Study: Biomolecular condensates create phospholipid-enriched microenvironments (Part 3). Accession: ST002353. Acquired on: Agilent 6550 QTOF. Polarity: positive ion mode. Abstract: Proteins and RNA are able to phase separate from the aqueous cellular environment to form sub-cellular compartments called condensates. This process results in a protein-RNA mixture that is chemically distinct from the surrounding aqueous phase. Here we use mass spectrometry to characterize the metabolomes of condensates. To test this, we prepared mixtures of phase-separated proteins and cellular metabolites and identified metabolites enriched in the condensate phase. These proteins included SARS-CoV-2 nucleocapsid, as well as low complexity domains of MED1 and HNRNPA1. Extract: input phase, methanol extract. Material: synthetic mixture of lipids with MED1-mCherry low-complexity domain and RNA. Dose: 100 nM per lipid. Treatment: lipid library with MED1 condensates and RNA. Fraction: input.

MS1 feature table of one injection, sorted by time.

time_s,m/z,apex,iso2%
18,161.133,1.3e3,-
18,179.143,1.2e3,-
19,411.349,2.2e3,-
19,538.483,1.5e3,-
19,360.311,1.4e3,-
19,268.233,1.2e3,-
20,315.271,2.8e3,-
20,383.288,1.5e3,-
20,368.356,1.4e3,-
20,226.186,1.3e3,-
21,413.339,1.4e3,-
21,398.291,1.3e3,-
21,371.368,1.1e3,-
22,427.361,1.8e3,-
22,373.314,1.6e3,-
22,195.174,1.5e3,-
22,540.459,1.4e3,-
22,124.101,1.0e3,-
23,428.407,1.5e3,-
23,486.412,1.1e3,-
24,179.106,2.0e3,-
24,538.517,1.8e3,-
24,439.350,1.6e3,-
24,142.093,1.2e3,-
24,314.199,1.1e3,-
24,456.436,1.1e3,-
25,154.124,1.6e3,-
25,281.174,1.4e3,-
25,367.284,1.2e3,-
25,437.361,1.2e3,-
25,387.294,1.0e3,-
26,329.246,1.6e3,-
26,299.194,1.2e3,-
27,526.481,2.0e3,-
27,510.523,1.5e3,-
27,285.178,1.4e3,-
27,407.351,1.3e3,-
27,441.447,1.1e3,-
27,424.420,1.1e3,-
27,173.082,1.0e3,-
28,259.205,2.1e3,-
28,133.101,1.6e3,-
28,411.319,1.5e3,-
28,125.059,1.4e3,-
28,177.128,1.4e3,-
28,554.476,1.1e3,-
29,289.220,1.3e3,-
29,346.224,1.2e3,-
29,357.354,1.2e3,-
29,319.227,1.0e3,-
29,207.175,9.7e2,-
30,190.108,2.1e3,-
30,439.414,1.8e3,-
30,400.375,1.6e3,-
30,552.498,1.4e3,-
31,273.224,2.2e3,-
31,399.326,1.9e3,-
31,151.148,1.5e3,-
35,171.138,3.4e4,-
36,241.216,5.1e4,-
36,59.060,4.9e4,-
36,229.097,4.6e4,-
36,279.160,4.2e4,-
36,199.169,3.2e4,-
36,203.106,3.1e4,-
36,149.060,2.9e4,-
39,239.163,2.9e4,-
39,280.191,2.6e4,-
40,196.170,2.9e4,-
40,299.223,2.4e4,-
41,331.054,4.9e4,-
41,641.108,3.3e4,-
41,236.165,3.3e4,-
43,168.102,5.2e4,-
43,253.264,3.4e4,-
43,313.238,2.5e4,-
50,143.082,4.6e4,-
51,209.156,4.5e4,-
51,307.202,4.2e4,-
51,209.189,3.5e4,-
51,224.165,3.0e4,-
52,353.233,5.2e4,-
52,227.200,4.4e4,-
52,213.185,4.2e4,-
52,432.238,4.1e4,-
52,239.160,3.2e4,-
52,370.258,2.9e4,-
52,171.138,2.6e4,-
52,354.286,2.6e4,-
53,323.185,2.5e4,-
53,222.120,2.3e4,-
53,308.187,2.2e4,-
55,249.185,2.6e4,-
56,706.453,2.6e4,-
56,491.292,2.5e4,-
57,934.640,3.3e4,-
58,312.212,5.0e4,-
59,364.343,3.7e4,-
59,350.327,3.4e4,-
59,378.357,3.1e4,-
59,440.268,2.9e4,-
59,444.300,2.4e4,-
59,458.315,2.2e4,-
60,380.337,4.2e4,-
60,430.283,2.1e4,-
61,903.378,4.8e4,-
61,381.338,2.1e4,-
62,793.632,5.1e4,-
62,492.323,4.7e4,-
62,460.294,4.1e4,-
62,372.239,2.7e4,-
62,319.287,2.0e4,-
62,322.295,1.9e4,-
63,590.394,2.2e4,-
63,251.200,1.9e4,-
64,312.189,3.8e4,-
64,239.158,3.2e4,-
64,341.270,2.5e4,-
64,339.289,2.2e4,-
64,309.171,2.2e4,-
64,253.179,1.9e4,-
64,363.362,1.8e4,-
64,553.275,1.7e4,-
64,328.212,1.6e4,-
65,311.257,3.9e4,-
65,313.237,3.1e4,-
65,257.176,3.0e4,-
65,342.227,2.8e4,-
65,416.215,2.5e4,-
65,243.159,2.5e4,-
65,349.346,2.3e4,-
65,576.378,2.1e4,-
65,476.302,2.1e4,-
65,286.239,2.0e4,-
65,163.075,1.9e4,-
65,267.229,1.9e4,-
65,336.329,1.9e4,-
65,562.362,1.8e4,-
65,265.252,1.8e4,-
65,111.044,1.7e4,-
65,185.153,1.6e4,-
65,244.191,1.6e4,-
66,312.208,4.9e4,-
66,241.181,4.4e4,-
66,213.149,3.1e4,-
66,299.258,2.8e4,-
66,267.196,2.8e4,-
66,327.254,2.5e4,-
66,355.320,2.3e4,-
66,620.405,2.2e4,-
66,314.271,2.2e4,-
66,223.169,2.2e4,-
66,211.133,2.0e4,-
66,199.134,1.9e4,-
66,300.255,1.9e4,-
66,267.159,1.8e4,-
66,342.302,1.7e4,-
66,369.336,1.7e4,-
66,272.223,1.7e4,-
66,343.287,1.7e4,-
66,210.117,1.7e4,-
66,374.290,1.6e4,-
66,794.636,1.5e4,-
66,232.155,1.5e4,-
66,301.206,1.4e4,-
67,255.195,5.1e4,-
67,283.226,4.0e4,-
67,207.065,3.7e4,-
67,283.263,3.3e4,-
67,299.222,3.0e4,-
67,634.420,2.4e4,-
67,203.106,2.3e4,-
67,353.304,2.0e4,-
67,161.096,1.9e4,-
67,372.315,1.9e4,-
67,328.286,1.9e4,-
67,253.215,1.8e4,-
67,197.117,1.7e4,-
67,308.279,1.7e4,-
67,341.196,1.6e4,-
67,216.159,1.6e4,-
67,273.175,1.5e4,-
68,307.300,4.7e4,-
68,297.242,4.2e4,-
68,313.273,3.5e4,-
68,285.207,3.2e4,-
68,317.056,2.9e4,-
68,195.138,2.9e4,-
68,327.289,2.5e4,-
68,236.128,2.4e4,-
68,181.122,2.3e4,-
68,355.285,2.3e4,-
68,246.170,2.2e4,-
68,301.239,2.1e4,-
68,95.085,1.6e4,-
68,309.205,1.6e4,-
68,287.186,1.6e4,-
68,329.271,1.6e4,-
68,275.164,1.5e4,-
68,279.230,1.5e4,-
